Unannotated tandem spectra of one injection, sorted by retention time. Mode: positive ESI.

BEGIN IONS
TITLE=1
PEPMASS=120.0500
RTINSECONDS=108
103.0587 100
77.0432 79
103.0509 37
91.0547 33
77.0355 25
65.0419 18
78.0465 13
104.0599 13
118.0642 6
51.0202 5
93.0688 5
102.0144 5
78.0512 4
END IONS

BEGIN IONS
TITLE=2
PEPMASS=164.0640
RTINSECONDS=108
120.0419 100
121.0494 65
162.0783 36
122.0572 32
123.0620 32
121.0571 30
148.0809 26
95.0551 23
149.0685 21
122.0522 16
96.0603 14
148.0547 13
65.0402 12
94.0399 12
108.0592 11
83.0508 10
119.0285 10
120.0906 9
110.0722 9
121.0943 7
130.0622 7
108.0400 7
118.9100 7
118.0435 7
138.0805 7
77.0348 6
94.0458 6
96.0494 6
106.0642 6
122.0671 6
137.0826 6
150.0709 6
162.0900 6
65.0367 6
81.0173 6
108.0452 6
END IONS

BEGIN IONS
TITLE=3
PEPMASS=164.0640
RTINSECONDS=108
121.0502 100
120.0415 70
162.0787 52
120.0479 44
122.0562 44
123.0736 23
94.0423 19
119.0446 19
149.0688 16
81.0442 15
146.1041 14
135.0355 14
137.0781 12
148.0625 11
137.0211 11
106.0474 9
106.0708 9
162.0877 8
108.0452 8
137.0370 8
66.0354 8
137.0882 8
65.0110 7
121.0894 7
150.0911 7
79.0566 7
108.0591 7
120.0823 7
86.9670 6
91.0508 6
119.0311 6
119.0378 6
146.0937 6
148.0804 6
164.0675 6
93.0390 5
END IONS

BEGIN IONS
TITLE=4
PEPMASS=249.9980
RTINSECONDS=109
107.0494 100
101.0601 50
100.1107 25
99.0589 16
170.0955 12
222.2269 10
151.0991 9
158.1047 9
125.0423 8
177.0677 8
83.0530 8
97.9549 8
77.0395 7
146.1050 7
161.0506 7
176.1047 7
79.0546 6
142.0625 6
143.9882 6
135.1035 6
100.1257 6
115.0961 6
120.0826 6
192.0923 6
84.9619 5
122.0192 5
132.9037 5
136.0576 5
146.0902 5
175.1213 5
178.1313 5
83.0837 5
108.0516 5
131.0745 5
147.0945 5
92.0459 5
END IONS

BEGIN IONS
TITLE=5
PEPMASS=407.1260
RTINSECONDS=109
236.9491 100
130.0596 78
292.9995 67
205.0242 56
308.1676 51
261.0876 44
240.0375 41
276.1045 41
173.0823 38
260.0959 38
346.0856 35
390.1685 33
134.0762 32
198.9609 32
209.0893 32
244.1543 32
292.0818 32
361.1215 32
94.0120 30
232.0392 30
238.0617 30
245.1533 30
324.9371 30
158.0927 29
205.0023 29
214.8733 29
247.0031 29
256.1192 29
348.9989 29
405.0906 29
END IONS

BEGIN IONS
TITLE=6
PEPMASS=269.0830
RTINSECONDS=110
107.0513 100
146.0468 24
108.0509 15
108.0584 9
101.0274 6
99.0524 5
118.0489 5
124.0738 5
100.0475 4
187.0164 4
121.0915 4
179.1281 4
72.0493 3
166.9876 3
232.9787 3
77.0390 3
113.9672 3
136.0779 3
138.0170 3
145.1012 3
157.0635 3
END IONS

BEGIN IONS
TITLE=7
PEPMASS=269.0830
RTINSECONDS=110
107.0489 100
146.0457 42
92.0739 13
99.0541 11
178.0682 9
177.0757 8
100.0483 8
145.0617 7
179.0253 7
153.0240 7
210.9298 6
252.1724 6
240.0870 6
83.0126 5
103.0531 5
158.8907 5
79.0592 5
161.0663 5
164.9629 5
121.0381 5
67.0596 5
138.0212 5
148.0880 5
226.9468 5
118.0584 4
123.0470 4
105.0354 4
122.0610 4
148.0725 4
192.1783 4
110.0753 4
74.0248 4
97.0650 4
118.0480 4
151.0865 4
166.0740 4
END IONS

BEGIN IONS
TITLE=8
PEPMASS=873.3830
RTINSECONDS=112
873.3815 100
233.0876 7
718.0569 4
859.8868 3
746.6464 3
168.0618 3
661.0615 3
714.2754 3
END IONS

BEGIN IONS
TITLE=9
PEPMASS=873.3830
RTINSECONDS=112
873.3705 100
732.0995 17
719.7722 6
601.6271 6
168.0623 5
569.4871 5
173.0413 5
827.9672 5
204.0835 5
763.5331 5
829.2296 5
END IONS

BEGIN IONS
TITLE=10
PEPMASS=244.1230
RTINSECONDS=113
97.0286 100
144.0636 83
97.0344 72
144.0717 72
96.0472 71
127.0384 68
115.0354 38
83.0831 31
126.0545 30
127.0731 27
71.0542 27
145.0514 27
162.0757 24
109.0272 22
98.0377 21
112.1104 19
114.0961 18
149.1096 17
119.0834 16
127.0457 14
98.0693 14
142.1266 14
98.0603 14
108.0843 14
69.0336 13
149.0937 12
83.0493 12
99.0603 12
84.0469 12
107.0936 12
122.0959 11
154.0956 11
121.0842 11
110.0956 11
97.0576 10
115.0429 10
END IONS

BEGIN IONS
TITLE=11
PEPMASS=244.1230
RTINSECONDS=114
97.0281 100
127.0435 40
96.0466 39
144.0666 28
164.1116 26
115.0402 22
99.0471 20
83.0863 19
226.1472 17
112.1109 15
114.0903 14
162.0740 13
141.1222 12
96.0408 11
115.0323 10
182.1146 10
140.0726 10
83.0897 10
120.0529 9
136.0841 9
84.0832 9
85.0282 9
100.1175 8
128.0725 8
69.0378 8
227.2613 8
61.0316 7
162.0835 7
93.0346 7
97.0484 7
121.0628 7
173.0552 6
58.0674 6
113.0264 6
116.0698 6
160.0806 6
END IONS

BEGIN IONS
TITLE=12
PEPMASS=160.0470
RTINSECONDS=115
130.0622 100
117.0570 33
143.0722 28
132.0812 24
116.0487 24
118.0604 19
130.0725 19
115.0552 17
131.0657 15
91.0606 14
89.0402 13
131.0749 13
106.0648 11
131.0873 9
133.0852 9
97.9723 9
134.0679 7
107.0513 7
144.0743 7
128.0484 6
134.0609 6
131.0583 6
100.9291 6
77.0379 5
145.0911 5
131.0376 5
143.0520 5
END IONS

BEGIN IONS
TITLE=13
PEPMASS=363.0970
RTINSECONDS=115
214.1407 100
196.1348 65
172.9654 51
126.0632 49
215.9728 41
202.1089 35
318.1136 35
262.0796 34
274.8472 34
159.1192 31
196.1471 30
227.0338 30
284.0570 30
158.9963 29
166.9975 28
259.0024 28
136.0132 27
172.0677 26
238.1380 24
140.0357 23
240.0725 23
346.0253 23
349.0064 23
169.0913 22
204.0120 22
245.1081 22
328.1049 22
355.2420 22
153.9625 21
159.1110 21
227.9729 21
234.9912 21
245.0771 21
286.8373 21
346.1628 21
347.1355 21
END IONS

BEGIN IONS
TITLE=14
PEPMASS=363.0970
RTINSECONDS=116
299.0397 100
234.0360 68
217.0074 56
82.0691 49
231.0829 49
219.9891 47
291.1021 44
86.1033 43
262.0135 42
232.1595 40
157.1075 38
154.0885 37
119.0077 32
147.0466 32
214.1431 31
274.9905 31
135.1037 30
203.1260 30
320.1652 30
129.1094 28
135.1556 28
206.9998 28
296.0594 28
112.1114 27
228.1447 27
290.1064 27
177.0762 26
207.1037 26
317.0846 26
179.0415 25
196.1335 25
258.0468 25
303.9565 25
203.0021 23
231.0052 23
260.0047 23
END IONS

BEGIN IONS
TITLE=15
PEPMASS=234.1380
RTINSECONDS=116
98.0963 100
101.0593 75
156.1378 67
174.1500 43
98.1072 26
174.1591 25
101.0664 24
114.0899 22
146.1206 22
116.1086 20
96.0848 19
120.0863 17
189.0621 12
149.0690 10
146.0954 9
81.0689 9
188.0892 8
134.0632 8
152.0685 8
171.0960 8
175.0983 7
147.1046 7
193.9363 7
97.0930 7
216.1522 7
152.9025 7
134.0556 6
77.0399 6
144.0849 6
102.0625 6
78.9894 6
128.1090 6
145.0533 6
147.0947 6
191.0953 6
216.1609 6
END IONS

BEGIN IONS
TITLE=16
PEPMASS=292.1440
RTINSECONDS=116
101.0239 100
156.1372 98
159.0662 57
116.1081 50
98.1007 45
174.1468 42
98.0943 28
174.1589 26
276.0965 23
156.1459 21
175.0792 14
138.0391 13
113.0613 12
114.0929 12
243.1601 12
141.0555 11
150.0277 11
112.1124 11
150.9205 11
111.9716 10
274.1722 10
110.0645 10
142.0539 9
58.0642 8
142.0849 8
190.0916 8
119.0935 8
148.1151 8
167.0780 8
151.0753 7
201.0508 7
117.0546 6
137.0800 6
215.0939 6
228.1395 6
257.1949 6
END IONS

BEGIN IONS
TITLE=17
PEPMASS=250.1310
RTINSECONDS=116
107.0496 100
101.0569 18
189.1102 16
168.0336 14
156.1421 13
101.0625 12
154.0066 10
152.0744 10
148.0896 10
120.0468 9
96.0801 9
173.0734 9
150.0894 9
174.1484 9
164.1066 8
174.0899 8
122.0280 7
148.0746 7
166.0159 7
122.0360 7
145.0602 7
203.1028 7
162.0707 6
70.0308 6
98.0999 6
176.0702 6
215.1149 6
82.0750 6
99.0555 6
153.0562 6
204.0657 6
78.0409 6
121.0862 6
132.0455 6
133.0552 6
181.0951 6
END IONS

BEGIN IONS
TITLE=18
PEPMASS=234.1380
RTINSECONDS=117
98.0986 100
174.1491 77
156.1456 37
156.1339 32
101.0645 26
114.0906 25
152.0716 23
138.1292 22
101.0582 17
152.9133 17
79.0578 13
146.1152 13
162.0953 12
110.1015 11
130.0692 9
176.1116 9
94.0629 9
99.1015 8
148.1111 8
70.0653 8
82.0622 8
116.1063 8
134.0930 8
139.1380 8
161.0733 8
95.0653 8
84.0450 8
144.0838 8
157.1384 8
175.0962 8
93.0441 7
165.0772 7
114.1012 7
147.0681 6
152.0421 6
111.0157 6
END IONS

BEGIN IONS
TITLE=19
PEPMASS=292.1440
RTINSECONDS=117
174.1517 100
156.1365 59
101.0226 47
119.9671 25
159.0708 24
98.0992 20
129.1022 19
114.0934 18
175.1556 17
159.0618 16
116.1072 15
163.0088 13
91.0641 10
147.0425 10
97.0315 10
98.1072 9
120.9775 9
143.0073 8
274.1182 7
146.0313 7
141.0584 7
262.1460 7
141.0656 7
113.0626 7
169.0541 7
146.0868 7
157.1465 6
127.9589 6
59.0511 6
112.1124 6
91.0493 6
149.0860 6
157.1535 5
114.0665 5
81.0554 5
107.0850 5
END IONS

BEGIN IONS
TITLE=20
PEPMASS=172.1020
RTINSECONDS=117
114.0910 100
114.0993 24
96.0824 24
94.0641 10
89.9434 8
86.0986 6
81.0550 5
115.0955 5
107.0843 4
81.0645 4
72.9349 4
156.0866 4
80.0505 4
115.1027 4
72.0834 3
79.0609 3
79.0556 3
END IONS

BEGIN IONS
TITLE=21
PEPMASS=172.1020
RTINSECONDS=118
114.0915 100
96.0801 22
81.0574 10
71.9320 5
94.0714 5
115.0942 5
86.0971 4
77.0415 3
END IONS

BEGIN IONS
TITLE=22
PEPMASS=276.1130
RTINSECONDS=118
96.0430 100
96.0486 74
158.0471 62
240.1216 54
258.1364 45
178.1235 43
140.0377 22
241.1282 21
240.1123 17
176.0532 13
97.0538 13
259.1369 12
98.0989 11
112.1083 10
258.1229 10
130.0589 9
101.0341 8
98.1056 8
174.1181 6
141.0165 6
97.0230 5
112.0477 5
69.0318 5
149.9138 5
112.1164 4
125.0619 4
137.9924 4
77.0384 4
184.0745 4
205.1168 4
120.0869 4
157.0565 4
193.9759 4
227.1582 4
177.1140 4
183.1218 4
END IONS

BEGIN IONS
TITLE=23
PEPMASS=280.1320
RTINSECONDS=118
202.0464 100
201.0470 71
202.0607 28
125.0756 15
226.1418 12
162.0948 10
122.1000 9
136.0736 8
263.0723 8
133.0921 8
203.0534 8
176.1035 7
113.0755 7
152.0274 7
233.0106 7
203.0630 7
202.0867 7
265.1846 7
219.1503 6
162.0487 6
84.0546 6
226.9944 6
139.0593 5
149.0731 5
91.0585 5
142.0805 5
120.0864 5
220.9956 5
263.1400 5
264.1993 5
108.0046 4
156.0318 4
177.0600 4
119.0361 4
129.0347 4
175.0991 4
END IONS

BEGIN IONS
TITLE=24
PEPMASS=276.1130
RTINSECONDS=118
96.0439 100
240.1240 71
258.1358 53
158.0461 26
178.1239 16
176.0520 13
241.1281 11
112.1159 8
69.0335 8
83.0886 6
159.0445 6
172.1357 5
163.9342 5
112.1075 5
122.0332 5
259.1266 5
71.0131 5
147.0042 5
100.1188 4
97.0297 4
140.0291 4
131.0325 3
END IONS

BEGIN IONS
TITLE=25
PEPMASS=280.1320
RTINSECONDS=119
202.0492 100
201.0452 31
174.0584 13
163.9990 12
201.0568 11
173.0492 9
183.0522 8
162.0380 8
216.1912 7
203.0468 6
216.1474 6
157.1357 6
184.0722 6
91.0569 5
135.0602 5
175.0835 5
161.0759 5
123.0990 4
180.0647 4
163.0821 4
162.0733 4
216.0498 4
178.1339 4
221.1476 4
222.1458 4
122.0951 4
161.0603 4
187.0374 4
201.1523 4
149.1235 3
263.1329 3
147.0570 3
154.9259 3
216.0928 3
210.1150 3
END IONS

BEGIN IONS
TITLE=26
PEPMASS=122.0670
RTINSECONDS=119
106.0663 100
107.0742 76
79.0551 63
77.0401 46
120.0804 26
53.0392 6
80.0614 6
91.0559 5
91.0625 4
93.0599 4
81.0710 3
94.0677 3
END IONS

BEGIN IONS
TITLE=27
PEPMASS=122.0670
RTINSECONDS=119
106.0653 100
107.0723 64
77.0393 54
79.0535 52
120.0821 24
81.0699 11
79.0607 8
108.0852 7
80.0542 6
78.0449 3
92.0534 3
92.0469 3
END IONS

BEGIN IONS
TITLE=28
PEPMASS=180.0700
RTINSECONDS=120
134.0948 100
164.0691 53
164.0786 49
134.1021 47
107.0766 41
106.0703 37
106.0627 33
119.0735 33
136.0744 28
107.0698 28
122.0572 22
94.0617 20
137.0478 19
135.1066 19
70.0697 18
109.0734 18
108.0831 18
165.0728 17
120.0825 15
135.0938 14
123.0659 13
162.0874 13
153.0687 13
122.0650 12
135.0673 12
93.0501 11
106.0768 10
147.1132 10
118.0658 10
121.0908 9
121.0787 9
146.0927 8
93.0711 8
148.0684 8
110.0573 8
150.0530 7
END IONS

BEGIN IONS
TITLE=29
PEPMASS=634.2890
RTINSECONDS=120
387.2061 100
546.2567 96
373.1787 63
474.2076 58
346.1739 50
545.8586 50
310.1518 49
452.6595 47
340.1467 37
397.9377 36
546.2255 35
133.0963 33
431.1829 33
475.2292 32
475.8323 32
609.0472 32
502.2336 31
527.2761 31
301.0546 29
458.0180 29
250.1369 27
265.1213 27
323.9341 27
545.2696 27
591.2065 27
185.0908 26
259.0957 26
264.0659 26
342.1288 26
497.2146 26
126.0543 24
315.1277 24
373.1627 24
419.0554 24
465.3420 24
486.1951 24
END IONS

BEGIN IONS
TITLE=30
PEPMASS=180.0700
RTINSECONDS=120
134.0981 100
164.0706 59
134.0911 38
107.0708 35
165.0766 27
106.0659 25
94.0685 24
134.1091 24
135.0994 24
107.0795 17
119.0788 16
120.0789 15
118.0646 12
108.0785 10
123.0640 10
162.0980 10
121.0697 9
124.0394 9
120.0922 7
79.0588 6
121.0949 6
121.0884 6
147.0715 6
122.0652 6
69.0339 5
148.0806 5
78.0475 5
166.0749 5
95.9747 5
122.0310 5
79.0544 5
102.0487 5
136.1050 4
132.0792 4
137.0565 4
122.0545 4
END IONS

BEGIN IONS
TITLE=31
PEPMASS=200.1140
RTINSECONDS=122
142.1030 100
98.0963 36
182.1350 33
140.0871 29
114.0732 9
182.1443 9
81.0708 6
89.9456 6
143.1067 5
141.0921 4
100.0608 4
79.0500 4
156.0817 4
91.0519 4
99.1004 4
154.1075 3
172.0717 3
124.0956 3
END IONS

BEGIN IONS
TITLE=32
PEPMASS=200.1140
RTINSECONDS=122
142.1037 100
98.0982 54
140.0928 26
182.1337 26
182.1419 13
114.0709 9
140.0851 9
100.0558 7
112.0545 6
100.0626 4
141.0948 4
143.1072 4
60.0556 4
81.0710 4
72.9408 4
140.9586 3
181.9979 3
88.0799 3
END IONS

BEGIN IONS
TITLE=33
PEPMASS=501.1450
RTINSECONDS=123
258.1096 100
226.0795 94
430.1530 85
298.0858 77
484.1055 72
321.1007 66
400.1449 64
457.1633 62
344.9869 57
429.1592 57
193.0611 55
287.0270 53
299.1003 53
483.1239 53
169.0567 51
254.9636 51
320.1981 51
298.6807 49
312.0876 49
414.9359 49
204.1034 47
211.0777 47
244.0855 47
193.0260 45
269.0244 45
295.1049 45
320.1475 45
486.1649 45
187.1462 43
189.1255 43
257.1179 43
302.1730 43
340.0864 43
429.1302 43
167.0463 40
325.2943 40
END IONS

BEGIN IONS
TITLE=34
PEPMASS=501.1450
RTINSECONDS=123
429.1478 100
351.1252 54
138.0625 49
298.0998 43
208.0561 40
299.0887 39
430.1688 39
429.1628 38
344.0899 34
298.0894 29
411.1340 29
241.0009 28
283.0841 28
322.9192 26
307.0536 25
244.0931 24
433.0052 24
365.1459 23
380.1833 23
393.1730 23
286.1114 21
191.1102 20
354.8675 20
380.0846 20
215.0145 20
154.0368 19
348.1683 19
369.0824 19
179.0489 18
197.0601 18
315.0821 18
423.9567 17
430.1551 17
211.1414 16
439.0958 16
86.0919 15
END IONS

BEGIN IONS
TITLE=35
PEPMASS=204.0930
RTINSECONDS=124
169.1090 100
98.0965 45
154.0862 32
84.0804 29
141.0649 28
98.1024 25
131.0722 21
126.0933 16
158.0952 15
161.0805 14
107.0496 13
130.0646 12
112.0784 12
175.0029 11
131.0898 11
158.0638 11
116.1186 10
160.0963 10
117.9335 9
140.9768 9
143.0764 9
126.0298 8
69.0654 8
130.0886 8
142.0649 8
146.0904 8
148.1071 8
107.0704 7
130.0316 7
160.0789 7
162.0575 7
106.0650 7
108.0712 7
126.0826 7
131.0821 7
142.0708 7
END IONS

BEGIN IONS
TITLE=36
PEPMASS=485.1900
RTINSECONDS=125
138.0535 100
126.0572 90
168.0668 69
373.1700 40
474.2209 27
133.0975 26
298.0911 24
244.1274 22
413.1706 18
169.0728 16
168.0568 16
84.0480 15
144.0659 14
181.0941 14
414.2500 14
271.0576 13
144.0733 13
115.0896 13
311.0883 13
258.1113 13
296.1026 13
421.1359 12
140.0687 11
174.1492 11
312.1872 11
140.0766 11
185.0962 11
115.0496 10
221.0470 10
98.0653 10
204.0997 10
127.0608 10
281.9975 10
424.0919 10
425.8361 9
266.9617 9
END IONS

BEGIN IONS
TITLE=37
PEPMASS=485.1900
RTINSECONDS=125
138.0566 100
168.0683 46
126.0512 34
213.0864 32
186.0777 16
453.2046 15
474.2257 12
204.0978 12
410.1017 12
205.0124 12
191.1038 9
408.0772 9
126.0592 8
257.1129 8
208.0715 8
122.1029 7
221.1375 7
282.1429 7
293.0726 7
331.1197 6
332.1477 6
226.1208 6
147.0818 6
244.1456 6
255.0724 6
315.1718 6
329.0844 6
204.0781 6
403.0584 6
234.9956 5
358.0404 5
91.0487 5
228.1430 5
307.2272 5
264.0423 5
169.0661 5
END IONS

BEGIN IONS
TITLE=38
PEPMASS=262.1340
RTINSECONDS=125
244.1544 100
96.0453 31
144.0661 23
226.1453 22
222.1290 15
112.1138 12
97.0282 11
156.1385 10
174.1520 10
115.0407 10
245.1579 10
98.0954 8
130.0868 5
178.1245 5
130.0560 4
114.0979 3
127.0372 3
END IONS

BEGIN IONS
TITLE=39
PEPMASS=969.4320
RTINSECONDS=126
969.4426 100
563.2615 26
938.7880 11
748.3153 11
951.4089 10
749.3520 10
748.3349 10
545.2709 9
564.2556 8
748.3575 7
671.3170 7
854.1439 6
539.7202 5
850.6712 5
933.4375 5
719.1294 5
319.1077 5
674.7318 5
712.3437 5
738.0705 5
883.7516 5
915.4048 5
475.2229 4
585.2881 4
158.0439 4
456.3224 4
595.1001 4
730.3241 4
835.0397 4
952.4326 4
335.0716 4
564.2980 4
682.5706 4
766.3403 4
767.3206 4
753.5688 4
END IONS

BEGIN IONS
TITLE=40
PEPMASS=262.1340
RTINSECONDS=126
244.1545 100
96.0444 31
144.0678 18
174.1510 17
112.1128 13
226.1408 11
222.1245 10
245.1531 9
226.1507 7
115.0393 6
178.1265 6
97.0287 6
162.0778 6
130.0491 5
156.1386 5
98.0963 4
126.0521 4
98.1028 3
END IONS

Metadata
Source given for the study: cover crops
Preparation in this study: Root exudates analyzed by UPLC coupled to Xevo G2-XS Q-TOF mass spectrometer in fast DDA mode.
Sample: material: root exudate
Data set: CoverCrop RootExudates LCMS/MS DDA
Keywords: cover crops
Repository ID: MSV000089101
